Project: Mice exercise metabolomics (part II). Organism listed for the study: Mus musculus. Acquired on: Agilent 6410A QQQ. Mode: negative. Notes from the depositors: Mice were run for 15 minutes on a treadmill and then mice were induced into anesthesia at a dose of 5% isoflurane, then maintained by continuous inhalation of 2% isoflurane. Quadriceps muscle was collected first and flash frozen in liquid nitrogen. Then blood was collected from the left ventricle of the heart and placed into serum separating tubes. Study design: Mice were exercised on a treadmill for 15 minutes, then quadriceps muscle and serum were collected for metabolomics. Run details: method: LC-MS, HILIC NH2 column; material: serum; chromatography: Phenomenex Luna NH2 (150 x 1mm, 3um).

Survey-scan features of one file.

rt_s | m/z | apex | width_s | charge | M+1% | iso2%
75 | 258.925 | 2.7e3 | 12 | - | - | -
85 | 258.923 | 3.0e3 | 51 | - | - | -
94 | 285.105 | 4.3e3 | 8 | - | - | -
96 | 571.497 | 3.6e3 | 7 | 1 | 38 | 37
97 | 599.529 | 3.9e3 | 9 | 1 | 37 | 39
98 | 336.329 | 1.1e4 | 8 | 1 | 24 | -
98 | 242.178 | 9.4e3 | 8 | 1 | 17 | -
98 | 393.279 | 4.9e3 | 6 | 1 | 24 | 36
98 | 59.016 | 4.8e3 | 10 | - | - | -
99 | 417.323 | 8.6e3 | 7 | 1 | 29 | 7
99 | 157.125 | 7.9e3 | 10 | - | - | -
99 | 426.360 | 5.7e3 | 7 | 1 | 27 | -
99 | 402.316 | 5.5e3 | 7 | 1 | 33 | 53
100 | 285.103 | 4.6e3 | 16 | - | - | -
100 | 389.292 | 2.9e3 | 7 | 1 | 26 | -
104 | 193.058 | 3.2e3 | 12 | 1 | 17 | -
107 | 345.093 | 6.1e3 | 11 | 1 | 20 | 49
107 | 261.060 | 5.2e3 | 17 | - | - | -
107 | 331.111 | 3.9e3 | 10 | - | - | -
108 | 249.041 | 1.3e4 | 13 | 1 | 16 | 7
108 | 274.056 | 5.9e3 | 6 | - | - | -
108 | 388.137 | 3.6e3 | 10 | - | - | -
109 | 325.023 | 6.8e3 | 13 | - | - | -
109 | 327.020 | 2.8e3 | 11 | 1 | 17 | -
110 | 141.020 | 3.4e3 | 14 | - | - | -
110 | 487.288 | 3.1e3 | 25 | - | - | -
111 | 232.928 | 7.6e3 | 15 | - | - | -
112 | 195.812 | 4.3e3 | 35 | - | - | -
119 | 599.530 | 1.1e4 | 16 | 1 | 42 | 45
120 | 571.499 | 7.3e3 | 15 | 1 | 35 | 38
120 | 627.562 | 5.5e3 | 17 | 1 | 48 | 42
120 | 59.016 | 5.3e3 | 27 | - | - | -
121 | 417.323 | 8.9e3 | 23 | 1 | 28 | 8
121 | 402.315 | 5.5e3 | 20 | 1 | 34 | 44
121 | 393.278 | 4.6e3 | 24 | 1 | 29 | 42
121 | 366.340 | 4.1e3 | 13 | 1 | 31 | -
121 | 223.135 | 2.8e3 | 15 | - | - | -
122 | 242.178 | 1.1e4 | 15 | 1 | 15 | -
122 | 283.265 | 9.5e3 | 35 | 1 | 19 | -
122 | 157.124 | 8.6e3 | 36 | - | - | -
122 | 426.359 | 6.2e3 | 22 | 1 | 31 | 13
122 | 563.553 | 3.2e3 | 10 | 1 | 48 | 12
122 | 389.291 | 2.7e3 | 24 | 1 | 33 | -
123 | 336.328 | 4.4e4 | 13 | 1 | 24 | 4
128 | 197.809 | 5.8e3 | 31 | - | - | -
128 | 199.806 | 3.0e3 | 32 | - | - | -
145 | 261.057 | 3.4e3 | 28 | - | - | -
146 | 258.921 | 3.3e3 | 18 | - | - | -
147 | 978.980 | 1.1e4 | 21 | - | - | -
147 | 134.895 | 6.3e3 | 26 | - | - | -
148 | 955.974 | 6.3e4 | 17 | 1 | 20 | 33
148 | 996.013 | 1.9e4 | 21 | 1 | 25 | 4
148 | 967.000 | 5.8e3 | 20 | 1 | 24 | 5
148 | 982.994 | 4.1e3 | 15 | 1 | 25 | -
148 | 1033.987 | 2.7e3 | 11 | 1 | 25 | -
149 | 271.157 | 2.9e3 | 5 | - | - | -
150 | 235.181 | 1.1e4 | 5 | 1 | 24 | -
150 | 393.097 | 6.0e3 | 5 | 1 | 21 | 35
151 | 233.155 | 2.1e4 | 6 | - | - | -
152 | 233.154 | 1.2e4 | 9 | - | - | -
156 | 409.092 | 3.0e3 | 8 | 1 | 21 | -
164 | 158.057 | 2.8e3 | 11 | - | - | -
167 | 411.108 | 1.0e4 | 20 | - | - | -
167 | 258.921 | 3.6e3 | 68 | - | - | -
167 | 287.056 | 3.5e3 | 21 | - | - | -
167 | 375.132 | 3.0e3 | 19 | 1 | 28 | -
168 | 413.105 | 3.7e3 | 17 | 1 | 23 | -
185 | 421.227 | 1.2e4 | 7 | 1 | 25 | 11
185 | 261.058 | 5.8e3 | 286 | - | - | -
187 | 208.072 | 2.7e3 | 295 | - | - | -
188 | 307.195 | 3.4e3 | 7 | - | - | -
190 | 285.102 | 5.1e3 | 344 | - | - | -
192 | 293.180 | 7.0e3 | 8 | 1 | 16 | -
201 | 265.149 | 8.3e3 | 9 | 1 | 19 | -
202 | 325.185 | 8.0e3 | 9 | 1 | 24 | 10
207 | 311.168 | 6.5e3 | 11 | 1 | 23 | -
215 | 311.295 | 7.8e3 | 10 | 1 | 23 | -
218 | 101.025 | 3.6e3 | 50 | - | - | -
219 | 134.048 | 1.0e4 | 23 | 1 | 9 | -
226 | 391.018 | 3.8e3 | 54 | 1 | 24 | -
227 | 283.265 | 3.9e5 | 11 | 1 | 19 | 2
227 | 246.048 | 8.0e3 | 58 | - | - | -
227 | 427.127 | 6.2e3 | 44 | 1 | 35 | -
228 | 379.252 | 5.3e3 | 12 | 1 | 30 | 15
228 | 59.015 | 4.2e3 | 65 | - | - | -
229 | 209.067 | 1.5e4 | 59 | 1 | 10 | -
230 | 247.041 | 4.5e4 | 83 | 1 | 10 | -
231 | 119.036 | 1.5e4 | 62 | - | - | -
232 | 241.074 | 1.5e4 | 18 | 1 | 16 | -
233 | 245.044 | 9.7e4 | 57 | - | - | -
233 | 313.041 | 7.7e3 | 59 | - | - | -
233 | 269.249 | 5.9e3 | 14 | 1 | 25 | -
233 | 429.125 | 4.6e3 | 57 | - | - | -
234 | 207.071 | 1.7e4 | 344 | - | - | -
235 | 443.141 | 3.9e3 | 56 | - | - | -
237 | 251.096 | 2.9e3 | 12 | - | - | -
241 | 351.221 | 2.8e3 | 12 | 1 | 29 | -
242 | 255.234 | 1.9e5 | 13 | 1 | 17 | 2
250 | 241.218 | 3.6e3 | 17 | 1 | 19 | -
253 | 248.973 | 9.3e3 | 53 | - | - | -
256 | 193.055 | 3.4e3 | 339 | - | - | -
262 | 227.202 | 9.6e3 | 17 | - | - | -
267 | 313.218 | 9.0e3 | 16 | 1 | 24 | -
274 | 303.233 | 4.5e3 | 17 | - | - | -
285 | 299.203 | 1.4e4 | 16 | 1 | 25 | -
290 | 286.913 | 2.7e3 | 55 | - | - | -
291 | 199.172 | 4.0e3 | 21 | 1 | 11 | -
293 | 208.936 | 9.4e3 | 255 | - | - | -
294 | 176.046 | 3.0e3 | 334 | - | - | -
330 | 171.140 | 3.5e3 | 46 | - | - | -
339 | 172.959 | 5.4e3 | 347 | - | - | -
355 | 249.039 | 8.4e3 | 337 | - | - | -
357 | 286.913 | 3.1e3 | 196 | - | - | -
362 | 157.125 | 7.4e3 | 28 | - | - | -
373 | 232.926 | 4.4e3 | 207 | - | - | -
378 | 248.045 | 2.9e3 | 83 | - | - | -
384 | 248.974 | 7.7e3 | 202 | - | - | -
391 | 143.110 | 1.3e4 | 12 | 1 | 11 | -
393 | 210.933 | 4.5e3 | 252 | - | - | -
415 | 129.094 | 3.1e3 | 13 | - | - | -
420 | 175.044 | 2.2e4 | 335 | - | - | -
433 | 261.058 | 5.4e3 | 73 | - | - | -
438 | 210.933 | 3.4e3 | 13 | - | - | -
440 | 115.078 | 6.6e3 | 10 | - | - | -
440 | 154.948 | 2.8e3 | 348 | - | - | -
452 | 248.046 | 2.7e3 | 37 | - | - | -
454 | 242.178 | 2.1e4 | 9 | 1 | 17 | -
454 | 278.155 | 3.7e3 | 8 | 1 | 23 | 35
467 | 208.072 | 2.7e3 | 45 | - | - | -
495 | 121.031 | 5.6e3 | 10 | 1 | 10 | -
497 | 232.926 | 4.4e3 | 38 | - | - | -
501 | 210.941 | 3.5e3 | 5 | - | - | -
502 | 248.982 | 6.7e3 | 5 | - | - | -
503 | 207.079 | 1.4e4 | 5 | - | - | -
503 | 249.047 | 8.0e3 | 5 | 1 | 13 | -
503 | 255.242 | 7.3e3 | 5 | - | - | -
503 | 172.967 | 4.5e3 | 5 | - | - | -
503 | 232.934 | 3.8e3 | 5 | - | - | -
503 | 274.062 | 2.7e3 | 4 | - | - | -
503 | 193.064 | 2.6e3 | 5 | - | - | -
504 | 247.050 | 1.9e4 | 5 | - | - | -
504 | 175.052 | 1.9e4 | 5 | 1 | 13 | -
504 | 285.110 | 4.3e3 | 5 | - | - | -
507 | 980.017 | 6.3e4 | 356 | 1 | 22 | -
507 | 955.972 | 2.6e4 | 158 | - | - | -
507 | 255.234 | 8.4e3 | 289 | - | - | -
517 | 157.125 | 3.1e3 | 294 | - | - | -
519 | 274.056 | 2.7e3 | 6 | - | - | -
523 | 207.071 | 1.4e4 | 154 | - | - | -
531 | 283.266 | 4.0e3 | 98 | - | - | -
534 | 285.102 | 3.9e3 | 137 | - | - | -
543 | 193.056 | 3.1e3 | 94 | - | - | -
553 | 248.974 | 7.6e3 | 169 | - | - | -
567 | 248.045 | 3.5e3 | 122 | - | - | -
569 | 249.039 | 1.0e4 | 117 | - | - | -
571 | 247.043 | 2.5e4 | 138 | - | - | -
573 | 258.923 | 3.7e3 | 68 | - | - | -
573 | 274.053 | 3.6e3 | 110 | 1 | 22 | -
573 | 345.091 | 2.8e3 | 132 | - | - | -
574 | 261.058 | 6.4e3 | 110 | 1 | 19 | 38
605 | 137.037 | 4.4e3 | 13 | - | - | -
608 | 283.266 | 3.1e3 | 237 | - | - | -
611 | 197.809 | 3.7e3 | 112 | - | - | -
612 | 967.002 | 2.8e3 | 354 | - | - | -
620 | 249.039 | 8.1e3 | 194 | - | - | -
624 | 325.022 | 2.9e3 | 53 | - | - | -
626 | 437.089 | 4.2e3 | 12 | 1 | 26 | -
633 | 128.037 | 6.3e3 | 10 | - | - | -
654 | 92.929 | 2.8e3 | 87 | - | - | -
662 | 141.018 | 1.3e4 | 94 | - | - | -
665 | 163.026 | 3.6e3 | 16 | - | - | -
667 | 59.015 | 4.8e3 | 92 | - | - | -
681 | 248.973 | 5.3e3 | 88 | 1 | 5 | -
701 | 966.001 | 1.0e4 | 354 | - | - | -
714 | 199.804 | 2.8e3 | 9 | - | - | -
735 | 134.896 | 3.7e3 | 259 | - | - | -
744 | 207.071 | 7.1e3 | 133 | 1 | 14 | -
746 | 274.054 | 3.3e3 | 159 | - | - | -
763 | 325.021 | 3.8e3 | 77 | - | - | -
771 | 195.812 | 4.9e3 | 184 | - | - | -
777 | 199.806 | 3.1e3 | 135 | - | - | -
798 | 325.020 | 3.7e3 | 45 | - | - | -
798 | 162.840 | 3.3e3 | 139 | - | - | -
801 | 248.974 | 4.9e3 | 101 | - | - | -
802 | 197.809 | 6.1e3 | 181 | - | - | -
806 | 286.913 | 1.2e4 | 69 | - | - | -
806 | 233.926 | 2.7e3 | 76 | - | - | -
808 | 234.924 | 3.6e3 | 58 | - | - | -
810 | 232.926 | 1.7e4 | 71 | - | - | -
810 | 210.933 | 8.7e3 | 135 | 1 | 14 | 16
810 | 288.911 | 6.4e3 | 61 | 1 | 17 | -
819 | 698.079 | 1.1e4 | 10 | 1 | 29 | 40
819 | 134.896 | 3.5e3 | 33 | - | - | -
820 | 540.055 | 2.0e5 | 10 | 1 | 18 | 4
820 | 662.103 | 8.0e4 | 10 | 1 | 27 | 6
820 | 576.031 | 2.1e4 | 10 | 1 | 19 | 38
820 | 720.061 | 1.7e4 | 11 | 1 | 28 | 37
820 | 562.037 | 7.2e3 | 10 | - | - | -
821 | 684.084 | 2.9e3 | 10 | 1 | 27 | -
822 | 194.908 | 2.9e3 | 69 | - | - | -
833 | 199.806 | 2.8e3 | 58 | - | - | -
836 | 233.925 | 3.3e3 | 13 | - | - | -
838 | 698.079 | 4.8e3 | 11 | 1 | 26 | 42
843 | 160.844 | 3.6e3 | 40 | - | - | -
849 | 210.934 | 8.7e3 | 27 | - | - | -
850 | 287.914 | 2.8e3 | 37 | - | - | -
854 | 232.926 | 2.0e4 | 36 | - | - | -
855 | 286.914 | 1.4e4 | 36 | - | - | -
855 | 134.895 | 3.0e3 | 27 | - | - | -
855 | 292.893 | 2.7e3 | 32 | - | - | -
858 | 154.948 | 4.0e3 | 210 | 1 | 13 | -
858 | 982.018 | 3.6e3 | 356 | - | - | -
858 | 364.891 | 2.7e3 | 32 | 1 | 28 | -
870 | 207.073 | 5.7e3 | 33 | - | - | -
873 | 134.896 | 2.7e3 | 24 | - | - | -
874 | 248.973 | 4.3e3 | 9 | - | - | -
875 | 160.845 | 3.4e3 | 33 | - | - | -
877 | 247.043 | 7.7e3 | 31 | 1 | 17 | -
877 | 233.927 | 3.6e3 | 19 | - | - | -
880 | 248.976 | 4.8e3 | 25 | - | - | -
884 | 154.951 | 4.3e3 | 33 | - | - | -
884 | 234.926 | 3.8e3 | 19 | - | - | -
886 | 288.912 | 7.2e3 | 24 | - | - | -
887 | 199.808 | 2.9e3 | 33 | - | - | -
889 | 208.938 | 2.1e4 | 33 | - | - | -
889 | 286.915 | 1.5e4 | 33 | - | - | -
889 | 255.235 | 5.3e3 | 37 | - | - | -
893 | 197.810 | 5.9e3 | 37 | - | - | -
893 | 249.039 | 3.5e3 | 10 | 1 | 15 | -
895 | 288.915 | 7.6e3 | 14 | - | - | -
896 | 258.924 | 2.9e3 | 33 | - | - | -
897 | 160.848 | 3.5e3 | 23 | - | - | -
899 | 154.954 | 4.2e3 | 14 | - | - | -
899 | 325.024 | 2.8e3 | 70 | - | - | -
901 | 197.814 | 5.5e3 | 14 | - | - | -
901 | 195.817 | 4.2e3 | 14 | - | - | -
902 | 286.918 | 1.6e4 | 14 | - | - | -
902 | 207.076 | 4.9e3 | 7 | - | - | -
902 | 233.927 | 4.5e3 | 53 | - | - | -
902 | 249.043 | 3.1e3 | 14 | - | - | -
905 | 232.931 | 2.3e4 | 14 | - | - | -
905 | 210.938 | 9.6e3 | 14 | - | - | -
905 | 172.964 | 9.3e3 | 14 | - | - | -
910 | 288.913 | 8.3e3 | 42 | - | - | -
913 | 162.842 | 3.2e3 | 53 | - | - | -
913 | 249.040 | 3.0e3 | 34 | - | - | -
914 | 255.239 | 5.0e3 | 23 | 1 | 19 | -
914 | 258.928 | 3.1e3 | 28 | - | - | -
915 | 364.893 | 3.5e3 | 85 | - | - | -
916 | 208.938 | 2.1e4 | 53 | - | - | -
917 | 234.924 | 3.6e3 | 12 | 1 | 18 | -
920 | 210.935 | 9.3e3 | 56 | - | - | -
920 | 292.892 | 2.9e3 | 10 | - | - | -
921 | 247.044 | 6.7e3 | 42 | - | - | -
921 | 195.815 | 4.1e3 | 52 | - | - | -
923 | 248.976 | 4.7e3 | 52 | - | - | -
924 | 197.812 | 5.7e3 | 56 | - | - | -
924 | 234.925 | 3.5e3 | 45 | - | - | -
926 | 232.927 | 2.4e4 | 55 | - | - | -
928 | 160.845 | 3.6e3 | 56 | - | - | -
932 | 287.916 | 3.1e3 | 68 | - | - | -
933 | 287.914 | 3.1e3 | 30 | - | - | -
933 | 336.901 | 3.1e3 | 96 | - | - | -
934 | 172.963 | 1.0e4 | 6 | - | - | -
939 | 258.922 | 3.5e3 | 14 | 1 | 21 | -
942 | 134.898 | 3.6e3 | 51 | - | - | -
946 | 312.911 | 2.7e3 | 82 | - | - | -
949 | 194.910 | 5.1e3 | 43 | - | - | -
954 | 175.046 | 1.0e4 | 56 | - | - | -
954 | 288.914 | 6.7e3 | 18 | - | - | -
954 | 247.047 | 5.9e3 | 18 | - | - | -
956 | 232.930 | 2.2e4 | 18 | - | - | -
956 | 154.952 | 4.9e3 | 16 | - | - | -
957 | 172.961 | 1.1e4 | 56 | - | - | -
957 | 188.061 | 9.3e3 | 12 | - | - | -
957 | 255.236 | 5.4e3 | 54 | - | - | -
958 | 288.972 | 2.9e3 | 14 | - | - | -
959 | 249.042 | 2.8e3 | 13 | - | - | -
960 | 258.925 | 3.4e3 | 43 | - | - | -
960 | 292.896 | 2.8e3 | 19 | - | - | -
968 | 117.028 | 2.5e4 | 9 | 1 | 5 | -
968 | 134.904 | 2.8e3 | 9 | 1 | 18 | 35
970 | 175.052 | 1.0e4 | 24 | 1 | 18 | -
970 | 197.818 | 3.5e3 | 16 | - | - | -
970 | 236.002 | 2.8e3 | 9 | - | - | -
971 | 119.035 | 8.3e3 | 8 | - | - | -
972 | 133.024 | 1.9e5 | 9 | 1 | 5 | 1
972 | 115.013 | 3.9e4 | 9 | 1 | 5 | -
972 | 137.037 | 3.2e4 | 10 | - | - | -
972 | 275.032 | 1.1e4 | 7 | - | - | -
972 | 71.022 | 8.5e3 | 9 | - | - | -
972 | 119.030 | 8.3e3 | 11 | - | - | -
972 | 982.013 | 3.5e3 | 382 | - | - | -
972 | 309.002 | 3.0e3 | 5 | - | - | -
974 | 585.084 | 6.6e3 | 7 | - | - | -
975 | 542.077 | 1.4e4 | 8 | 1 | 21 | 4
975 | 236.998 | 1.3e4 | 14 | 1 | 10 | -
975 | 314.974 | 7.9e3 | 15 | 1 | 15 | 12
975 | 207.078 | 6.2e3 | 13 | - | - | -
978 | 229.021 | 6.5e4 | 9 | 1 | 6 | -
978 | 401.034 | 2.6e4 | 8 | 1 | 10 | -
978 | 459.039 | 1.3e4 | 7 | 1 | 11 | -
978 | 173.017 | 1.3e4 | 7 | - | - | -
978 | 172.020 | 3.2e3 | 11 | - | - | -
979 | 384.974 | 9.2e3 | 9 | 1 | 21 | -
979 | 78.966 | 2.7e3 | 9 | - | - | -
980 | 154.965 | 4.9e3 | 9 | - | - | -
980 | 270.971 | 4.2e3 | 10 | - | - | -
981 | 343.029 | 1.6e4 | 7 | - | - | -
981 | 326.971 | 1.2e4 | 7 | 1 | 15 | -
981 | 96.978 | 1.2e4 | 11 | - | - | -
981 | 306.999 | 6.5e3 | 9 | 1 | 11 | -
981 | 212.971 | 5.2e3 | 8 | - | - | -
982 | 431.043 | 1.4e4 | 6 | 1 | 11 | 5
982 | 489.046 | 8.5e3 | 6 | 1 | 13 | -
982 | 194.910 | 3.3e3 | 8 | 1 | 24 | -
983 | 519.058 | 1.2e4 | 7 | 1 | 15 | -
983 | 207.073 | 6.4e3 | 82 | - | - | -
983 | 525.079 | 2.9e3 | 7 | - | - | -
984 | 259.031 | 9.5e4 | 11 | 1 | 7 | -
984 | 265.051 | 1.5e4 | 10 | - | - | -
984 | 207.072 | 6.5e3 | 7 | - | - | -
984 | 337.007 | 4.6e3 | 8 | - | - | -
984 | 414.985 | 4.2e3 | 7 | 1 | 20 | 14
985 | 289.041 | 8.6e4 | 8 | 1 | 9 | -
985 | 207.022 | 1.3e4 | 9 | - | - | -
985 | 549.068 | 1.1e4 | 6 | 1 | 17 | -
985 | 391.578 | 8.7e3 | 10 | 2 | 40 | -
985 | 388.973 | 7.4e3 | 9 | - | - | -
985 | 310.997 | 4.6e3 | 12 | 1 | 18 | -
985 | 579.078 | 4.2e3 | 7 | 1 | 21 | -
985 | 367.019 | 3.5e3 | 5 | - | - | -
985 | 316.988 | 3.4e3 | 8 | 1 | 19 | -
985 | 199.009 | 3.4e3 | 8 | - | - | -
986 | 784.153 | 2.0e5 | 9 | 1 | 33 | 8
986 | 255.242 | 4.9e3 | 28 | - | - | -
987 | 806.132 | 1.1e4 | 11 | 1 | 34 | 10
988 | 356.997 | 5.6e3 | 7 | - | - | -
988 | 194.915 | 3.1e3 | 18 | - | - | -
989 | 387.005 | 6.1e3 | 7 | - | - | -
990 | 252.919 | 1.4e4 | 8 | 1 | 11 | 15
991 | 348.914 | 3.7e3 | 10 | - | - | -
991 | 782.135 | 3.2e3 | 10 | 1 | 35 | -
991 | 455.102 | 2.8e3 | 11 | - | - | -
992 | 288.953 | 2.3e4 | 5 | 1 | 15 | -
992 | 366.930 | 8.9e3 | 5 | 1 | 20 | 15
992 | 287.956 | 6.3e3 | 8 | - | - | -
992 | 198.958 | 5.2e3 | 8 | - | - | -
994 | 270.942 | 4.0e3 | 9 | - | - | -
995 | 175.047 | 1.0e4 | 11 | - | - | -
996 | 258.927 | 3.7e3 | 25 | - | - | -
996 | 336.902 | 3.1e3 | 17 | - | - | -
997 | 172.962 | 1.1e4 | 9 | - | - | -
997 | 234.925 | 2.8e3 | 7 | - | - | -
998 | 208.939 | 1.7e4 | 8 | - | - | -
999 | 248.976 | 3.0e3 | 94 | - | - | -
1003 | 194.913 | 3.0e3 | 6 | - | - | -
1005 | 133.020 | 7.2e3 | 13 | - | - | -
1005 | 404.018 | 7.2e3 | 10 | 1 | 15 | 58
1005 | 406.023 | 3.4e3 | 10 | 1 | 25 | -
1005 | 368.041 | 3.0e3 | 8 | 1 | 19 | -
1005 | 229.019 | 2.6e3 | 8 | - | - | -
1006 | 346.059 | 2.3e5 | 8 | 1 | 11 | 2
1006 | 361.078 | 3.3e4 | 8 | - | - | -
1006 | 693.122 | 1.2e4 | 6 | 1 | 26 | 6
1006 | 502.014 | 1.1e4 | 8 | 1 | 26 | 15
1006 | 424.037 | 7.6e3 | 8 | - | - | -
1006 | 708.139 | 4.1e3 | 6 | 1 | 18 | -
1006 | 579.992 | 3.8e3 | 8 | 1 | 35 | 17
1007 | 360.078 | 4.3e3 | 8 | - | - | -
1010 | 121.033 | 3.0e3 | 11 | - | - | -
1012 | 195.817 | 2.8e3 | 20 | - | - | -
1013 | 165.025 | 3.1e3 | 12 | - | - | -
1014 | 233.930 | 3.3e3 | 7 | - | - | -
1016 | 258.925 | 3.8e3 | 36 | - | - | -
1017 | 197.812 | 3.3e3 | 36 | - | - | -
1019 | 292.897 | 2.9e3 | 20 | - | - | -
1021 | 234.929 | 3.3e3 | 10 | - | - | -
1023 | 287.917 | 2.7e3 | 47 | - | - | -
1025 | 255.236 | 4.7e3 | 75 | 1 | 20 | -
1026 | 234.925 | 3.9e3 | 25 | - | - | -
1029 | 175.046 | 1.0e4 | 41 | - | - | -
1030 | 247.045 | 6.0e3 | 69 | - | - | -
1034 | 208.939 | 2.0e4 | 33 | - | - | -
1036 | 292.894 | 3.1e3 | 16 | - | - | -
1041 | 288.914 | 7.8e3 | 42 | - | - | -
1042 | 207.076 | 6.4e3 | 14 | - | - | -
1042 | 248.981 | 2.9e3 | 14 | - | - | -
1043 | 336.903 | 3.6e3 | 37 | 1 | 30 | 25
1044 | 208.937 | 2.2e4 | 58 | - | - | -
1044 | 364.893 | 3.6e3 | 46 | - | - | -
1044 | 287.915 | 3.0e3 | 42 | - | - | -
1045 | 286.919 | 1.6e4 | 14 | - | - | -
1046 | 257.821 | 2.7e3 | 21 | - | - | -
1047 | 172.966 | 1.2e4 | 14 | - | - | -
1047 | 288.918 | 7.4e3 | 11 | - | - | -
1047 | 234.930 | 3.6e3 | 14 | - | - | -
1047 | 312.914 | 3.2e3 | 26 | - | - | -
1048 | 336.900 | 3.2e3 | 11 | 1 | 25 | -
1050 | 208.942 | 2.1e4 | 14 | - | - | -
